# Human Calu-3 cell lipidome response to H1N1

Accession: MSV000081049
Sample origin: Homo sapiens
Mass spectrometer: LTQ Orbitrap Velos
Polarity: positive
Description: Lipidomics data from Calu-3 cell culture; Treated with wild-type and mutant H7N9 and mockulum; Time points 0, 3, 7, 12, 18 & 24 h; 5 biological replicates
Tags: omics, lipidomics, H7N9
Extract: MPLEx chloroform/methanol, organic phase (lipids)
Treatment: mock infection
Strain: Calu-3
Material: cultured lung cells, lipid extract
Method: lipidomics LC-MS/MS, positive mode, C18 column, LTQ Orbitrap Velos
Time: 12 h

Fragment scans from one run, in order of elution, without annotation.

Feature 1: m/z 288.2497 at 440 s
1. 106.0848 (100)
2. 177.0647 (5)
3. 178.0682 (18)
4. 227.1970 (35)
5. 265.9373 (4)
6. 270.2384 (4)
7. 288.2494 (28)

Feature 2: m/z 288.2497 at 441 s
1. 106.0590 (100)
2. 176.9832 (3)
3. 178.1400 (5)
4. 227.1715 (37)
5. 228.0696 (3)
6. 243.0448 (4)
7. 270.1192 (21)
8. 271.0492 (11)

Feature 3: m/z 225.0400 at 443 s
1. 105.0321 (100)
2. 147.0417 (23)
3. 165.0518 (16)
4. 166.9550 (30)
5. 179.1768 (15)
6. 197.0931 (26)
7. 207.0772 (38)
8. 207.1705 (19)
9. 209.0251 (34)
10. 211.0054 (26)

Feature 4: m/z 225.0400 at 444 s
1. 111.0920 (9)
2. 151.1086 (5)
3. 153.0699 (9)
4. 179.1954 (24)
5. 181.2254 (6)
6. 189.1661 (37)
7. 197.1818 (9)
8. 207.1314 (100)
9. 208.1044 (6)
10. 209.0854 (36)

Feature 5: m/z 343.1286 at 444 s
1. 98.9825 (40)
2. 105.0320 (98)
3. 143.0084 (85)
4. 240.2286 (86)
5. 243.0953 (54)
6. 265.9374 (37)
7. 287.0626 (36)
8. 320.8489 (48)
9. 325.2231 (39)
10. 343.1254 (100)

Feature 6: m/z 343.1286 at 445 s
1. 105.1148 (7)
2. 221.1115 (16)
3. 225.1555 (7)
4. 231.2379 (17)
5. 240.2447 (27)
6. 243.0870 (100)
7. 283.1569 (8)
8. 287.0848 (9)
9. 299.1906 (15)
10. 325.1245 (68)

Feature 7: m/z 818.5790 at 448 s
1. 582.2709 (5)
2. 633.6698 (100)
3. 634.6084 (11)
4. 661.4408 (5)
5. 688.4967 (7)
6. 739.6205 (4)
7. 758.6108 (6)
8. 759.2174 (4)
9. 800.7053 (16)
10. 801.4939 (6)

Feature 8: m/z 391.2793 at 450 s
1. 113.0463 (29)
2. 148.9775 (77)
3. 166.9693 (15)
4. 260.9578 (27)
5. 279.1166 (100)
6. 333.2530 (3)
7. 373.1778 (5)
8. 374.0708 (3)

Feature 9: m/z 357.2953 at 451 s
1. 115.0374 (16)
2. 227.9217 (9)
3. 267.9639 (37)
4. 286.9990 (3)
5. 298.8433 (5)
6. 315.1426 (3)
7. 316.8535 (100)
8. 317.8572 (5)
9. 326.8487 (23)
10. 343.0772 (5)

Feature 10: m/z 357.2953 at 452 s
1. 113.0814 (8)
2. 114.9566 (38)
3. 132.9774 (25)
4. 226.9631 (23)
5. 245.1085 (100)
6. 297.0266 (13)
7. 316.1267 (5)
8. 339.1018 (24)
9. 340.2247 (13)
10. 341.0355 (18)

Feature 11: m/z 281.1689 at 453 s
1. 182.1826 (14)
2. 221.0960 (7)
3. 235.2526 (13)
4. 236.1722 (5)
5. 237.1386 (11)
6. 239.0389 (7)
7. 245.2780 (17)
8. 249.1071 (22)
9. 263.1851 (100)
10. 264.1195 (10)

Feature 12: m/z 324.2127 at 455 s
1. 190.0709 (12)
2. 210.2022 (12)
3. 221.0659 (13)
4. 249.9039 (14)
5. 264.0872 (52)
6. 278.2224 (16)
7. 279.2422 (20)
8. 292.1944 (31)
9. 306.2137 (100)
10. 307.2153 (43)

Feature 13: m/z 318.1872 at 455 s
1. 98.9830 (100)
2. 113.0582 (41)
3. 125.9300 (23)
4. 141.1303 (22)
5. 184.1396 (24)
6. 191.0147 (41)
7. 226.2135 (46)

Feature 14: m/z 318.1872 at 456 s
1. 255.0486 (10)
2. 256.1833 (11)
3. 258.1785 (6)
4. 259.8884 (10)
5. 272.2058 (8)
6. 273.9086 (8)
7. 275.1959 (10)
8. 286.2356 (9)
9. 300.1109 (22)
10. 301.1218 (100)

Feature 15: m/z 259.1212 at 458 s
1. 129.1293 (10)
2. 147.1305 (34)
3. 161.1175 (20)
4. 199.0481 (27)
5. 203.0690 (96)
6. 217.2279 (14)
7. 226.1289 (13)
8. 227.2087 (100)
9. 241.1072 (92)
10. 242.1842 (72)

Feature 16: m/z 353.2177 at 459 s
1. 162.0534 (92)
2. 244.0861 (25)
3. 293.1628 (3)
4. 317.2892 (2)
5. 322.1262 (2)
6. 335.1832 (100)
7. 336.1754 (9)

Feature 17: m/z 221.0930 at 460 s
1. 149.0432 (10)
2. 151.1909 (13)
3. 161.0146 (23)
4. 165.1380 (11)
5. 177.1085 (9)
6. 179.1519 (30)
7. 180.0411 (16)
8. 185.0634 (22)
9. 193.1138 (28)
10. 203.1058 (100)

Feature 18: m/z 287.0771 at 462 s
1. 175.1120 (3)
2. 177.0783 (100)
3. 191.1716 (3)
4. 227.2447 (6)
5. 241.1398 (4)
6. 243.0374 (5)
7. 251.1982 (5)
8. 255.1874 (4)
9. 269.1643 (23)
10. 270.1368 (14)

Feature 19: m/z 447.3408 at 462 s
1. 138.9902 (11)
2. 149.0209 (15)
3. 179.0320 (13)
4. 269.9614 (10)
5. 316.8546 (16)
6. 318.8515 (56)
7. 356.8944 (11)
8. 358.8934 (36)
9. 407.7827 (100)
10. 417.7788 (17)

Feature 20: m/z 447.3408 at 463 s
1. 141.0769 (74)
2. 289.1991 (100)
3. 307.1544 (48)
4. 387.0118 (24)
5. 388.0907 (16)
6. 391.0565 (22)
7. 402.8922 (30)
8. 429.0961 (63)
9. 430.0961 (38)
10. 431.1924 (49)

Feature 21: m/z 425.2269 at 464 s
1. 213.1034 (7)
2. 215.1106 (26)
3. 217.1414 (7)
4. 357.1683 (4)
5. 365.1979 (4)
6. 367.2772 (5)
7. 377.2160 (17)
8. 389.1871 (16)
9. 395.2742 (7)
10. 407.1925 (100)

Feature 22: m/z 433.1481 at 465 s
1. 98.9829 (29)
2. 147.1146 (4)
3. 208.9502 (8)
4. 210.9470 (11)
5. 244.9938 (8)
6. 279.1103 (2)
7. 320.9149 (2)
8. 321.0242 (4)
9. 377.0862 (8)
10. 433.1479 (100)

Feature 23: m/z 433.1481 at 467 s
1. 208.8625 (8)
2. 210.9803 (7)
3. 244.9723 (5)
4. 279.1580 (14)
5. 318.9246 (10)
6. 320.9257 (100)
7. 322.8971 (66)
8. 335.2503 (6)
9. 377.0856 (48)
10. 416.2567 (5)

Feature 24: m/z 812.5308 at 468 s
1. 207.9997 (88)
2. 528.3165 (6)
3. 553.4259 (5)
4. 605.6332 (84)
5. 627.5540 (100)
6. 714.5746 (44)
7. 725.4843 (85)
8. 726.5790 (6)
9. 794.5095 (6)
10. 795.5320 (5)

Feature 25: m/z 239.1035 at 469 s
1. 104.9888 (20)
2. 133.1230 (9)
3. 160.9651 (72)
4. 163.0647 (5)
5. 179.0632 (6)
6. 183.1719 (5)
7. 193.1282 (5)
8. 197.1296 (8)
9. 203.1479 (14)
10. 221.0868 (100)

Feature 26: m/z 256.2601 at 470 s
1. 196.1282 (8)
2. 197.2451 (7)
3. 211.1569 (7)
4. 214.9629 (12)
5. 220.2083 (29)
6. 221.1121 (17)
7. 224.1620 (9)
8. 238.1119 (100)
9. 239.1856 (81)
10. 240.0464 (36)

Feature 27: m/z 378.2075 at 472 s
1. 190.9907 (25)
2. 231.0586 (23)
3. 246.0249 (23)
4. 292.9476 (37)
5. 315.2051 (23)
6. 318.1407 (41)
7. 333.9594 (32)
8. 337.0836 (25)
9. 360.0806 (100)
10. 361.1019 (62)

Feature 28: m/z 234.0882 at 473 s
1. 120.0856 (12)
2. 147.0131 (12)
3. 152.1661 (12)
4. 174.0031 (16)
5. 175.0970 (12)
6. 192.9866 (11)
7. 207.1382 (14)
8. 216.1713 (68)
9. 217.0169 (100)
10. 217.9377 (10)

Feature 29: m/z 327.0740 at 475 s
1. 174.9936 (10)
2. 221.1463 (3)
3. 227.1590 (4)
4. 251.0175 (100)
5. 267.0381 (8)
6. 269.1786 (3)
7. 285.7451 (3)
8. 299.2550 (3)
9. 309.1855 (28)
10. 310.1968 (10)

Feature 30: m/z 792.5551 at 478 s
1. 605.5746 (26)
2. 606.8691 (41)
3. 607.6248 (100)
4. 663.3982 (15)
5. 705.6532 (14)
6. 721.2987 (12)
7. 756.4524 (13)
8. 761.9312 (14)
9. 774.5450 (31)
10. 775.5194 (29)

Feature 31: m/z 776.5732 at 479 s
1. 275.2938 (6)
2. 295.3580 (5)
3. 528.7084 (6)
4. 591.6393 (100)
5. 647.2953 (16)
6. 678.5254 (6)
7. 691.1387 (7)
8. 749.3109 (5)
9. 758.4550 (4)
10. 759.6543 (6)

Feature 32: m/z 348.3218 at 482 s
1. 136.0506 (49)
2. 215.1941 (15)
3. 230.0945 (13)
4. 262.9041 (13)
5. 288.0108 (19)
6. 288.9519 (29)
7. 302.1457 (14)
8. 312.2135 (15)
9. 330.1600 (66)
10. 331.2174 (100)

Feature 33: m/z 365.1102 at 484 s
1. 98.0953 (7)
2. 100.1105 (3)
3. 105.0680 (3)
4. 155.0440 (4)
5. 203.0492 (7)
6. 227.9222 (3)
7. 250.1752 (5)
8. 307.2639 (3)
9. 309.6676 (3)
10. 365.1084 (100)

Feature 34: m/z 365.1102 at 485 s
1. 250.1195 (31)
2. 263.2988 (9)
3. 268.1313 (20)
4. 305.0460 (22)
5. 307.2701 (7)
6. 324.0135 (11)
7. 329.3225 (8)
8. 333.0375 (26)
9. 347.2260 (100)
10. 348.2539 (28)

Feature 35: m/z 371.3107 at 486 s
1. 101.0583 (17)
2. 111.0425 (37)
3. 116.9664 (19)
4. 129.0528 (37)
5. 138.9907 (8)
6. 195.0331 (100)
7. 268.2596 (43)
8. 268.9456 (9)
9. 269.1261 (30)
10. 361.9573 (7)

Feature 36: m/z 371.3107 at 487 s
1. 128.9672 (22)
2. 146.9641 (22)
3. 241.1204 (29)
4. 259.1268 (100)
5. 268.2177 (20)
6. 269.1046 (6)
7. 329.0338 (7)
8. 353.1271 (13)
9. 354.1947 (7)
10. 355.1406 (21)

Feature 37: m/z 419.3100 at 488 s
1. 127.0297 (52)
2. 149.0553 (10)
3. 275.0523 (100)
4. 293.1533 (42)
5. 357.2823 (5)
6. 361.0221 (8)
7. 375.3030 (6)
8. 383.0947 (4)
9. 401.0817 (30)
10. 402.1323 (20)

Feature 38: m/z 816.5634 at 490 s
1. 341.3730 (5)
2. 629.4768 (10)
3. 631.6140 (100)
4. 665.8079 (5)
5. 727.5927 (7)
6. 758.9568 (5)
7. 773.3192 (6)
8. 781.5201 (8)
9. 787.0664 (6)
10. 798.3718 (15)

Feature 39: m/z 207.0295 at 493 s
1. 91.0531 (13)
2. 129.0681 (10)
3. 133.0994 (3)
4. 140.9891 (4)
5. 147.1146 (5)
6. 164.9276 (7)
7. 165.1102 (4)
8. 179.0827 (4)
9. 189.1610 (15)
10. 207.0294 (100)

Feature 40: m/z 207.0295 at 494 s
1. 128.9219 (10)
2. 137.1700 (5)
3. 145.1232 (4)
4. 147.1797 (10)
5. 149.1046 (5)
6. 163.0563 (7)
7. 165.1109 (14)
8. 165.8486 (8)
9. 189.0787 (100)
10. 193.0024 (10)

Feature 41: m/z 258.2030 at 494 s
1. 104.1056 (12)
2. 160.0815 (5)
3. 163.1460 (18)
4. 173.1299 (9)
5. 180.1719 (13)
6. 181.1561 (13)
7. 198.1824 (8)
8. 208.1664 (25)
9. 226.1766 (100)
10. 241.1766 (6)

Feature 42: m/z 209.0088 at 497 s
1. 120.9804 (31)
2. 131.0474 (30)
3. 135.1151 (7)
4. 138.9908 (100)
5. 148.9863 (15)
6. 169.8698 (12)
7. 187.8802 (21)
8. 191.1400 (12)
9. 191.1764 (10)
10. 197.8756 (7)

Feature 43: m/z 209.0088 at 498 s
1. 125.0414 (5)
2. 135.0770 (11)
3. 139.0098 (5)
4. 149.0735 (19)
5. 151.1085 (9)
6. 163.0354 (7)
7. 167.0876 (11)
8. 179.0843 (5)
9. 191.0290 (100)
10. 193.0075 (10)

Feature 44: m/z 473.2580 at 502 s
1. 375.1664 (25)
2. 411.2827 (26)
3. 413.1172 (69)
4. 415.2064 (48)
5. 417.1346 (47)
6. 429.0644 (27)
7. 429.8990 (26)
8. 454.7581 (55)
9. 455.3730 (100)
10. 456.1096 (49)

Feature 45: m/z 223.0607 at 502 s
1. 105.0321 (21)
2. 145.0628 (4)
3. 163.1455 (2)
4. 164.9553 (6)
5. 205.0970 (3)
6. 205.1559 (4)
7. 207.0292 (42)
8. 209.0085 (27)
9. 210.9873 (2)
10. 223.0603 (100)

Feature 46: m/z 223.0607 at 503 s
1. 177.1101 (12)
2. 187.1842 (2)
3. 195.1565 (5)
4. 205.1487 (20)
5. 206.9834 (100)
6. 209.0298 (3)

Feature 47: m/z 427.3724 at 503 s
1. 100.1099 (3)
2. 101.0583 (49)
3. 111.0425 (100)
4. 129.0528 (69)
5. 136.0598 (11)
6. 147.0628 (6)
7. 258.8109 (2)
8. 269.2062 (8)
9. 305.8348 (3)
10. 318.8521 (8)

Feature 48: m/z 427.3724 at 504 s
1. 110.9916 (4)
2. 129.0614 (11)
3. 141.1445 (2)
4. 269.1763 (100)
5. 287.1831 (23)
6. 369.3808 (3)
7. 409.1775 (8)
8. 410.3661 (4)

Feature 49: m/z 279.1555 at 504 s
1. 95.0844 (35)
2. 105.0324 (25)
3. 109.0999 (27)
4. 123.1150 (22)
5. 137.0939 (28)
6. 149.0212 (100)
7. 179.0321 (25)
8. 261.1803 (43)
9. 261.2178 (43)
10. 279.1586 (27)

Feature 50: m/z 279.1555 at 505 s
1. 148.9876 (14)
2. 159.1554 (4)
3. 166.9820 (11)
4. 205.0598 (100)
5. 215.0954 (6)
6. 219.0529 (12)
7. 233.1354 (4)
8. 243.2226 (10)
9. 251.0969 (4)
10. 261.0929 (52)

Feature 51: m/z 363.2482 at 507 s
1. 148.9706 (14)
2. 246.1659 (5)
3. 247.0425 (100)
4. 265.1634 (31)
5. 302.1270 (4)
6. 303.1118 (16)
7. 318.7412 (7)
8. 331.2779 (5)
9. 345.1447 (31)
10. 346.0083 (11)

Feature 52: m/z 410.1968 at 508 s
1. 99.0208 (19)
2. 117.0305 (36)
3. 219.1626 (70)
4. 236.1605 (16)
5. 318.1442 (20)
6. 349.9869 (18)
7. 352.1419 (100)
8. 369.1792 (18)
9. 392.2637 (39)
10. 393.2500 (20)

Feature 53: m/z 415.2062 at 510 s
1. 119.0219 (100)
2. 127.0100 (8)
3. 133.0240 (5)
4. 247.1137 (4)
5. 277.1425 (8)
6. 279.0806 (10)
7. 295.0427 (38)
8. 341.2025 (7)
9. 397.2403 (15)
10. 398.2427 (5)

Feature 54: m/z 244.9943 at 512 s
1. 57.0134 (9)
2. 147.0495 (100)
3. 165.0190 (14)
4. 178.9660 (8)
5. 180.9239 (7)
6. 185.0495 (7)
7. 201.1528 (6)
8. 213.0482 (16)
9. 227.1718 (75)
10. 228.1435 (30)

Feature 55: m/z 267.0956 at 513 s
1. 98.9830 (3)
2. 113.0582 (3)
3. 169.0835 (2)
4. 179.0327 (12)
5. 209.9114 (9)
6. 224.9757 (100)
7. 227.9221 (98)
8. 237.9176 (25)
9. 249.1806 (3)
10. 267.0963 (16)

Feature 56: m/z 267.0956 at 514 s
1. 165.1056 (6)
2. 169.0584 (6)
3. 207.1591 (5)
4. 209.1046 (5)
5. 211.1082 (10)
6. 221.2342 (7)
7. 231.1697 (26)
8. 235.1386 (6)
9. 249.1475 (100)
10. 250.1206 (6)

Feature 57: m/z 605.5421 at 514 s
1. 93.0684 (16)
2. 95.0843 (100)
3. 97.0998 (33)
4. 109.0996 (52)
5. 111.1153 (18)
6. 121.0994 (35)
7. 123.1151 (34)
8. 135.1147 (33)
9. 149.1297 (16)
10. 605.5419 (24)

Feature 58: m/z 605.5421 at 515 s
1. 265.2604 (72)
2. 517.4859 (43)
3. 521.0500 (55)
4. 546.2479 (49)
5. 560.9760 (42)
6. 570.2533 (44)
7. 585.4009 (44)
8. 587.3733 (84)
9. 588.3406 (100)
10. 596.7290 (63)

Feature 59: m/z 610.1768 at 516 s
1. 147.1147 (12)
2. 149.0424 (9)
3. 163.0128 (9)
4. 221.0813 (11)
5. 355.0647 (32)
6. 356.0650 (44)
7. 422.9940 (100)
8. 461.1415 (11)
9. 499.0239 (11)
10. 555.0856 (88)

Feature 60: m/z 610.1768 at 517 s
1. 221.1486 (3)
2. 355.0671 (30)
3. 356.0297 (42)
4. 372.1030 (3)
5. 423.1815 (3)
6. 553.5130 (4)
7. 555.1287 (100)
8. 592.7740 (4)
9. 593.6425 (4)
10. 594.3659 (3)

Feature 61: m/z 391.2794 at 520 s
1. 71.0919 (6)
2. 113.0500 (29)
3. 148.9321 (86)
4. 166.9299 (17)
5. 260.9715 (23)
6. 279.1027 (100)
7. 373.2045 (6)
8. 374.3753 (2)

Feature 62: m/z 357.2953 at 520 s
1. 105.0321 (4)
2. 115.0374 (17)
3. 227.9223 (12)
4. 237.9177 (4)
5. 267.9640 (33)
6. 298.8426 (4)
7. 315.1442 (4)
8. 316.8537 (100)
9. 317.8566 (4)
10. 326.8489 (24)

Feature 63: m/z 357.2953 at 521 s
1. 114.9996 (30)
2. 133.0477 (18)
3. 227.1161 (17)
4. 245.2168 (100)
5. 257.1635 (3)
6. 297.2105 (14)
7. 339.1863 (23)
8. 340.1471 (5)
9. 341.0717 (10)
10. 349.0205 (3)

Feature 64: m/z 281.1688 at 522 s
1. 110.8902 (5)
2. 169.0511 (5)
3. 221.0940 (10)
4. 225.1969 (4)
5. 231.1584 (4)
6. 239.0463 (7)
7. 245.1699 (17)
8. 249.1600 (5)
9. 263.1385 (100)
10. 264.2133 (6)

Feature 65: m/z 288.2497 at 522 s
1. 106.0848 (100)
2. 177.0646 (4)
3. 178.0682 (14)
4. 227.1970 (33)
5. 265.9365 (2)
6. 270.2388 (4)
7. 288.2455 (17)

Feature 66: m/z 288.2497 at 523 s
1. 106.1406 (100)
2. 177.0190 (4)
3. 178.0751 (8)
4. 226.1585 (4)
5. 227.2840 (37)
6. 228.1416 (3)
7. 231.1594 (3)
8. 252.9965 (5)
9. 270.2370 (18)
10. 271.2173 (17)

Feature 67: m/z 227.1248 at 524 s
1. 95.0843 (63)
2. 109.0996 (63)
3. 121.0995 (39)
4. 123.1146 (33)
5. 135.1147 (42)
6. 149.1303 (48)
7. 151.1459 (65)
8. 191.1763 (100)
9. 199.0990 (47)
10. 209.1495 (37)

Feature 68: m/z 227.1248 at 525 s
1. 99.0854 (6)
2. 135.0913 (4)
3. 151.0985 (5)
4. 155.0892 (14)
5. 169.0435 (8)
6. 181.1207 (5)
7. 191.1153 (100)
8. 195.1439 (10)
9. 209.1695 (88)
10. 210.1238 (4)

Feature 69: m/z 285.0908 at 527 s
1. 173.0897 (13)
2. 203.0458 (7)
3. 225.0151 (22)
4. 229.1007 (7)
5. 239.1286 (57)
6. 243.1694 (7)
7. 249.2204 (8)
8. 257.1645 (13)
9. 267.1982 (100)
10. 268.0039 (38)

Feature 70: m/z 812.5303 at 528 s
1. 207.8750 (70)
2. 454.2584 (7)
3. 605.6156 (90)
4. 627.6232 (100)
5. 645.6510 (6)
6. 714.6479 (31)
7. 725.4525 (78)
8. 777.4504 (5)
9. 791.9480 (6)
10. 794.3391 (13)

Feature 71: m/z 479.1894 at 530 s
1. 369.1636 (17)
2. 393.2255 (2)
3. 421.1907 (3)
4. 423.1139 (100)
5. 424.1601 (5)
6. 449.1569 (17)
7. 461.0818 (5)
8. 462.0887 (2)
9. 470.9389 (4)

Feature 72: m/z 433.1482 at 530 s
1. 98.9829 (100)
2. 147.1147 (4)
3. 208.9501 (23)
4. 210.9469 (31)
5. 244.9936 (8)
6. 320.9152 (6)
7. 321.0235 (4)
8. 322.9114 (4)
9. 377.0863 (7)
10. 433.1478 (76)

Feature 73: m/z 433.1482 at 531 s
1. 208.8999 (6)
2. 210.9410 (11)
3. 279.1039 (5)
4. 318.9795 (7)
5. 320.9198 (100)
6. 321.9751 (3)
7. 322.9080 (66)
8. 377.1021 (9)
9. 415.2005 (5)
10. 416.3452 (4)

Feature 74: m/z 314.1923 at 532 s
1. 98.0952 (100)
2. 99.0432 (9)
3. 101.0584 (7)
4. 117.0531 (9)
5. 138.9908 (10)
6. 198.1457 (8)
7. 229.9199 (7)
8. 255.8858 (58)
9. 274.9653 (25)
10. 290.9406 (8)

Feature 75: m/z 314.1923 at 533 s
1. 117.0740 (8)
2. 137.1072 (9)
3. 198.1364 (100)
4. 216.1547 (9)
5. 254.2247 (12)
6. 255.1957 (14)
7. 272.2701 (12)
8. 278.1769 (20)
9. 296.2321 (45)
10. 297.1746 (36)

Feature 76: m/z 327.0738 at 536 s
1. 105.0419 (27)
2. 174.9941 (6)
3. 205.0048 (11)
4. 207.1419 (7)
5. 223.1429 (25)
6. 250.9994 (100)
7. 267.1392 (15)
8. 285.0679 (6)
9. 309.2195 (27)
10. 310.0977 (7)

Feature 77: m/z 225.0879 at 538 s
1. 105.0311 (21)
2. 151.0576 (5)
3. 165.1517 (21)
4. 179.1698 (15)
5. 183.0945 (6)
6. 189.1295 (24)
7. 193.1359 (6)
8. 197.1597 (28)
9. 207.1320 (100)
10. 209.0957 (15)

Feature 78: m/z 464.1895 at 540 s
1. 171.1331 (2)
2. 367.3181 (2)
3. 390.2344 (2)
4. 403.7173 (2)
5. 407.1700 (4)
6. 408.1805 (24)
7. 422.8955 (2)
8. 446.5402 (10)
9. 447.1569 (100)

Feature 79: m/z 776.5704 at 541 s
1. 591.6272 (100)
2. 646.1874 (8)
3. 689.6813 (9)
4. 694.5774 (10)
5. 718.7518 (9)
6. 737.2264 (12)
7. 740.4706 (8)
8. 747.3962 (9)
9. 758.5580 (22)
10. 759.4800 (23)

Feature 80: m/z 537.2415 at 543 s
1. 147.0783 (100)
2. 149.0425 (64)
3. 281.0473 (50)
4. 282.0472 (54)
5. 299.0574 (60)
6. 300.0576 (72)
7. 345.9707 (19)
8. 403.1402 (53)
9. 416.0305 (55)
10. 479.1880 (70)

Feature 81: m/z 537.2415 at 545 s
1. 281.0488 (7)
2. 282.0265 (9)
3. 403.2300 (33)
4. 477.1280 (5)
5. 478.3569 (4)
6. 479.2053 (100)
7. 481.2549 (3)
8. 504.1753 (25)
9. 518.7030 (5)
10. 520.0732 (93)

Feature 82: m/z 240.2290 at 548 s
1. 133.0767 (11)
2. 133.9656 (21)
3. 180.9959 (55)
4. 194.1740 (16)
5. 198.1436 (10)
6. 198.9282 (22)
7. 212.2125 (28)
8. 222.1875 (100)
9. 223.2084 (34)
10. 224.0256 (22)

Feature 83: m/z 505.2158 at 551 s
1. 365.0670 (25)
2. 417.1699 (38)
3. 428.8219 (28)
4. 442.1887 (26)
5. 444.9737 (59)
6. 445.8320 (30)
7. 460.2007 (30)
8. 461.1643 (45)
9. 487.1949 (100)
10. 488.0872 (48)

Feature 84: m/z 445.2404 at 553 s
1. 301.2179 (15)
2. 325.1281 (13)
3. 359.9504 (14)
4. 384.9725 (15)
5. 389.2216 (13)
6. 409.1209 (14)
7. 427.3584 (60)
8. 428.2463 (46)
9. 429.1218 (100)
10. 436.9442 (54)

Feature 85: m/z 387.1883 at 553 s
1. 101.0585 (2)
2. 175.0130 (16)
3. 231.0749 (8)
4. 275.0642 (10)
5. 331.1261 (100)
6. 387.1879 (8)

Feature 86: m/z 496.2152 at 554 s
1. 181.0233 (32)
2. 211.0699 (75)
3. 212.0726 (26)
4. 313.1135 (12)
5. 314.1190 (36)
6. 336.0203 (21)
7. 364.0146 (49)
8. 370.1806 (100)
9. 439.1189 (17)
10. 440.1256 (73)

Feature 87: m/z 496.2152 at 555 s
1. 211.1016 (7)
2. 370.2542 (11)
3. 436.1016 (9)
4. 439.1367 (10)
5. 440.1210 (53)
6. 451.7078 (5)
7. 464.2958 (6)
8. 466.2927 (6)
9. 478.5116 (23)
10. 479.2568 (100)

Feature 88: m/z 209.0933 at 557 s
1. 131.0621 (10)
2. 139.0999 (13)
3. 148.8668 (18)
4. 149.8838 (6)
5. 151.0939 (14)
6. 153.0456 (8)
7. 163.1564 (14)
8. 167.1139 (17)
9. 181.0851 (19)
10. 191.1831 (100)

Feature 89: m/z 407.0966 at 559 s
1. 347.1417 (8)
2. 349.0176 (5)
3. 351.0261 (100)
4. 351.8836 (5)
5. 362.8685 (8)
6. 371.2839 (3)
7. 375.1390 (3)
8. 388.3281 (7)
9. 389.2852 (26)
10. 390.2386 (3)

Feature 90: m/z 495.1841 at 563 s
1. 179.0443 (4)
2. 181.0234 (8)
3. 195.0388 (4)
4. 211.0699 (12)
5. 283.1053 (7)
6. 313.1155 (20)
7. 369.1774 (50)
8. 439.1220 (70)
9. 465.1729 (4)
10. 495.1832 (100)

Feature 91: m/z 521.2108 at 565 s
1. 403.1413 (14)
2. 461.0092 (19)
3. 462.0010 (12)
4. 463.1147 (100)
5. 465.2270 (22)
6. 479.0312 (17)
7. 503.1689 (59)
8. 504.2477 (72)
9. 512.5096 (12)
10. 521.2114 (39)

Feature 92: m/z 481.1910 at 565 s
1. 181.0233 (68)
2. 182.0266 (27)
3. 313.1145 (26)
4. 314.1190 (38)
5. 315.1209 (46)
6. 370.1811 (35)
7. 371.1834 (100)
8. 424.1304 (33)
9. 425.1327 (83)
10. 481.1934 (55)

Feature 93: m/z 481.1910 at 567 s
1. 369.1035 (6)
2. 370.1633 (10)
3. 371.2238 (10)
4. 421.0709 (4)
5. 423.1178 (20)
6. 424.0872 (66)
7. 425.1454 (77)
8. 463.3097 (8)
9. 464.1503 (100)
10. 472.4032 (3)

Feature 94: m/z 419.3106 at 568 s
1. 127.1019 (50)
2. 148.9956 (13)
3. 275.0501 (100)
4. 293.2377 (34)
5. 301.1978 (6)
6. 359.0634 (10)
7. 383.4720 (9)
8. 392.1241 (6)
9. 401.1963 (29)
10. 402.1719 (11)

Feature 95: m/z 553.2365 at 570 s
1. 469.1593 (8)
2. 493.2379 (18)
3. 495.2159 (100)
4. 496.4206 (6)
5. 509.0303 (9)
6. 509.9445 (9)
7. 518.1548 (7)
8. 534.6179 (13)
9. 535.3979 (20)
10. 536.3301 (11)

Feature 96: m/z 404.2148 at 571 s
1. 284.0913 (14)
2. 341.2262 (12)
3. 344.1575 (18)
4. 346.2293 (13)
5. 360.2767 (24)
6. 369.0432 (60)
7. 372.3259 (17)
8. 386.3168 (83)
9. 387.2670 (100)
10. 395.2786 (22)

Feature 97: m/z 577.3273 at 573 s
1. 185.0248 (7)
2. 191.0659 (6)
3. 415.2383 (100)
4. 416.3009 (22)
5. 479.2529 (15)
6. 517.0429 (10)
7. 519.2544 (22)
8. 559.2557 (14)
9. 560.1273 (14)
10. 568.9160 (6)

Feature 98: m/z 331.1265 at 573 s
1. 98.9828 (2)
2. 101.0584 (6)
3. 175.0128 (68)
4. 181.0232 (2)
5. 227.0432 (6)
6. 231.0746 (21)
7. 275.0638 (19)
8. 331.1256 (100)

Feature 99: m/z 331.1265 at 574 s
1. 174.9723 (62)
2. 181.0242 (8)
3. 219.0050 (4)
4. 227.0283 (10)
5. 231.0681 (41)
6. 252.9816 (18)
7. 254.9630 (11)
8. 275.0625 (100)
9. 285.1146 (5)
10. 313.2850 (28)

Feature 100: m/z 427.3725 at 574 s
1. 101.0584 (75)
2. 111.0425 (100)
3. 129.0527 (46)
4. 136.0596 (12)
5. 147.0637 (5)
6. 187.1072 (5)
7. 188.1116 (6)
8. 210.1454 (5)
9. 381.2263 (9)
10. 409.2226 (32)

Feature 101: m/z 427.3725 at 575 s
1. 110.9890 (4)
2. 128.9166 (13)
3. 141.0989 (2)
4. 269.0893 (100)
5. 287.1484 (29)
6. 367.3689 (2)
7. 409.1696 (12)
8. 410.2601 (10)

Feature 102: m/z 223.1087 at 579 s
1. 105.1329 (7)
2. 137.0086 (8)
3. 145.0216 (29)
4. 167.0915 (11)
5. 176.9576 (33)
6. 179.2125 (6)
7. 187.1787 (8)
8. 195.1052 (11)
9. 205.0674 (100)
10. 207.0172 (42)

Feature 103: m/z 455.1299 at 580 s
1. 375.1484 (13)
2. 392.1723 (5)
3. 395.1303 (5)
4. 397.3682 (8)
5. 413.2214 (4)
6. 425.0723 (5)
7. 437.4199 (9)
8. 438.3170 (18)
9. 446.9481 (6)
10. 455.1325 (100)

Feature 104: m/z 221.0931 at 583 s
1. 105.1270 (11)
2. 143.1433 (19)
3. 150.1001 (10)
4. 161.1197 (23)
5. 162.0200 (9)
6. 163.0268 (8)
7. 164.9935 (35)
8. 193.1432 (73)
9. 203.1150 (100)
10. 211.7899 (8)

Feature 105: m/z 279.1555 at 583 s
1. 95.0844 (67)
2. 105.0323 (36)
3. 109.0998 (69)
4. 121.0996 (64)
5. 123.1153 (36)
6. 137.0943 (39)
7. 149.0215 (83)
8. 201.0431 (100)
9. 219.0531 (50)
10. 223.0483 (45)

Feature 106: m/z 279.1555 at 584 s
1. 137.0386 (10)
2. 149.0318 (12)
3. 167.0679 (12)
4. 205.0400 (100)
5. 223.2003 (21)
6. 233.1897 (10)
7. 235.2452 (11)
8. 243.2447 (22)
9. 251.1369 (9)
10. 261.1745 (78)

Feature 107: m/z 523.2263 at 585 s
1. 436.3514 (8)
2. 463.2448 (42)
3. 465.1819 (37)
4. 479.2530 (15)
5. 480.0399 (6)
6. 487.5081 (9)
7. 496.3910 (6)
8. 505.1930 (100)
9. 506.2779 (25)
10. 506.9424 (6)

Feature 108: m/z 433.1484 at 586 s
1. 98.9830 (4)
2. 147.1148 (10)
3. 189.1612 (2)
4. 215.1397 (3)
5. 223.0485 (4)
6. 244.9939 (19)
7. 279.1105 (3)
8. 321.0243 (8)
9. 377.0864 (13)
10. 433.1481 (100)

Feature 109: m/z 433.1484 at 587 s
1. 215.0799 (11)
2. 223.0059 (10)
3. 244.9425 (13)
4. 271.2158 (3)
5. 279.1003 (32)
6. 320.9680 (48)
7. 322.9305 (9)
8. 335.1766 (18)
9. 377.0765 (100)
10. 388.2910 (8)

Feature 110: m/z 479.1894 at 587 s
1. 313.1657 (2)
2. 369.1703 (20)
3. 423.0706 (100)

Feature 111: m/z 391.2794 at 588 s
1. 149.0211 (100)
2. 161.0339 (13)
3. 167.0311 (6)
4. 179.0437 (4)
5. 335.0387 (14)

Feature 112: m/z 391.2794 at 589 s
1. 113.1418 (26)
2. 148.9363 (75)
3. 166.9520 (12)
4. 261.0604 (23)
5. 279.0539 (100)
6. 335.0978 (8)
7. 373.1377 (11)

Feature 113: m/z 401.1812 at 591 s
1. 125.0962 (29)
2. 201.1082 (27)
3. 236.2320 (26)
4. 306.1099 (23)
5. 313.3636 (25)
6. 335.8630 (27)
7. 353.2529 (25)
8. 361.9569 (100)
9. 365.3202 (32)
10. 383.3250 (53)

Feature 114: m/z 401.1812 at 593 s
1. 255.2238 (13)
2. 289.1119 (10)
3. 301.3177 (10)
4. 327.1143 (11)
5. 341.2607 (19)
6. 356.7078 (14)
7. 358.9259 (9)
8. 365.3130 (18)
9. 383.2442 (100)
10. 392.7626 (34)

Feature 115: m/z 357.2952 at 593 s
1. 105.0323 (14)
2. 115.0373 (20)
3. 221.1507 (4)
4. 227.9219 (6)
5. 247.1666 (5)
6. 261.1815 (5)
7. 267.9640 (46)
8. 316.8535 (100)
9. 317.8567 (4)
10. 326.8489 (20)

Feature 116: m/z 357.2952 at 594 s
1. 113.1365 (8)
2. 114.9841 (34)
3. 133.0469 (18)
4. 221.1396 (6)
5. 227.2212 (19)
6. 245.1212 (100)
7. 247.0765 (10)
8. 339.1147 (52)
9. 340.0833 (11)
10. 341.0879 (15)

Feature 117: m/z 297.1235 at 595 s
1. 105.0140 (7)
2. 191.1985 (2)
3. 193.0742 (3)
4. 219.0671 (5)
5. 243.2211 (2)
6. 261.2188 (12)
7. 269.2062 (5)
8. 279.1194 (100)
9. 280.1991 (4)

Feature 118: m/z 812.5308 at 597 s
1. 207.9336 (58)
2. 528.1592 (5)
3. 605.5488 (60)
4. 627.5479 (100)
5. 645.7781 (7)
6. 714.6437 (23)
7. 725.5568 (79)
8. 738.5109 (4)
9. 790.4784 (4)
10. 794.3617 (5)
